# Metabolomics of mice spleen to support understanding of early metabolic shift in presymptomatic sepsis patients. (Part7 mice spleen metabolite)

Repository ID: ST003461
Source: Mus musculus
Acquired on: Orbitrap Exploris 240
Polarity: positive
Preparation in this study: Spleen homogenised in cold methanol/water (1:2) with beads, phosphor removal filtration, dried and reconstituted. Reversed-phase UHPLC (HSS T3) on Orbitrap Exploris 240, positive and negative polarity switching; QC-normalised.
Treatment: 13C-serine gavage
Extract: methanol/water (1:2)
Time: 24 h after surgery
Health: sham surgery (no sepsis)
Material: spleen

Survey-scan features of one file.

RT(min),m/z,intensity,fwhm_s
6.72,269.147,4.7e6,3
6.75,261.144,3.7e6,3
6.75,547.267,3.7e6,3
6.76,251.139,2.9e6,3
6.77,281.150,1.9e7,3
6.77,279.170,6.3e6,5
6.77,303.132,6.1e6,3
6.77,485.308,2.7e6,3
6.80,277.155,6.0e6,3
6.84,604.009,8.0e6,3
6.84,465.213,4.1e6,3
6.84,170.118,4.0e6,3
6.85,279.170,3.9e7,3
6.85,756.148,9.2e6,3
6.85,756.399,8.4e6,3
6.85,755.897,5.5e6,3
6.85,301.152,3.5e6,3
6.86,580.277,8.9e6,3
6.86,602.259,3.1e6,3
6.87,470.240,5.9e6,3
6.88,773.908,3.3e6,3
6.88,774.158,2.9e6,3
6.90,159.065,5.6e6,3
6.90,236.113,4.0e6,3
6.91,217.107,4.0e6,3
6.91,313.155,3.1e6,3
6.91,309.181,3.0e6,3
6.92,245.186,1.1e8,3
6.92,267.168,1.4e7,3
6.92,489.365,1.1e7,3
6.92,146.118,6.8e6,3
6.94,318.181,2.8e6,3
6.95,343.165,3.5e6,3
6.96,759.652,2.0e7,3
6.96,759.401,1.3e7,3
6.96,784.905,3.7e6,3
6.96,785.156,3.6e6,3
6.96,607.923,3.3e6,3
6.96,608.124,3.2e6,3
6.97,279.170,1.3e7,3
6.97,794.378,4.7e6,4
6.97,415.292,3.1e6,3
7.00,344.254,2.1e7,3
7.00,366.236,6.8e6,3
7.00,213.160,2.7e6,3
7.01,583.649,3.0e6,3
7.02,693.348,6.7e6,4
7.04,736.864,2.2e7,3
7.04,824.187,4.7e6,3
7.04,823.936,4.6e6,3
7.04,491.579,3.2e6,4
7.04,823.685,2.9e6,3
7.07,788.409,8.0e6,3
7.07,788.659,7.3e6,3
7.07,788.158,4.5e6,3
7.09,259.202,7.6e6,3
7.12,344.254,3.3e6,3
7.14,352.160,2.7e7,3
7.14,275.113,1.4e7,3
7.14,357.116,5.4e6,3
7.17,514.360,1.2e7,3
7.18,209.201,7.3e6,3
7.21,218.211,4.4e6,3
7.22,293.186,1.3e7,3
7.22,315.168,4.6e6,3
7.24,183.078,3.6e6,3
7.27,161.096,4.1e6,3
7.27,613.429,3.7e6,3
7.32,163.133,1.6e7,3
7.32,107.070,6.9e6,3
7.32,89.060,4.7e6,3
7.33,358.270,4.4e6,3
7.38,171.149,3.2e7,3
7.38,322.210,5.0e6,3
7.38,300.228,4.0e6,3
7.39,200.165,5.3e6,3
7.39,254.173,3.1e6,3
7.40,627.444,7.2e6,3
7.42,766.952,2.8e6,3
7.43,767.025,4.6e6,3
7.43,767.064,4.4e6,3
7.43,796.489,3.8e6,3
7.43,796.371,3.7e6,3
7.43,796.449,3.6e6,3
7.43,767.100,3.5e6,3
7.43,766.915,3.4e6,3
7.43,828.307,3.2e6,3
7.43,796.295,2.9e6,3
7.43,739.740,2.8e6,3
7.43,796.412,2.8e6,4
7.44,766.989,3.8e6,3
7.47,707.138,7.0e6,3
7.47,706.887,4.6e6,3
7.47,565.912,4.1e6,3
7.47,566.113,3.0e6,3
7.49,642.698,4.1e6,3
7.50,703.885,2.6e7,3
7.50,771.036,4.5e6,3
7.50,770.836,4.4e6,3
7.50,563.109,4.0e6,3
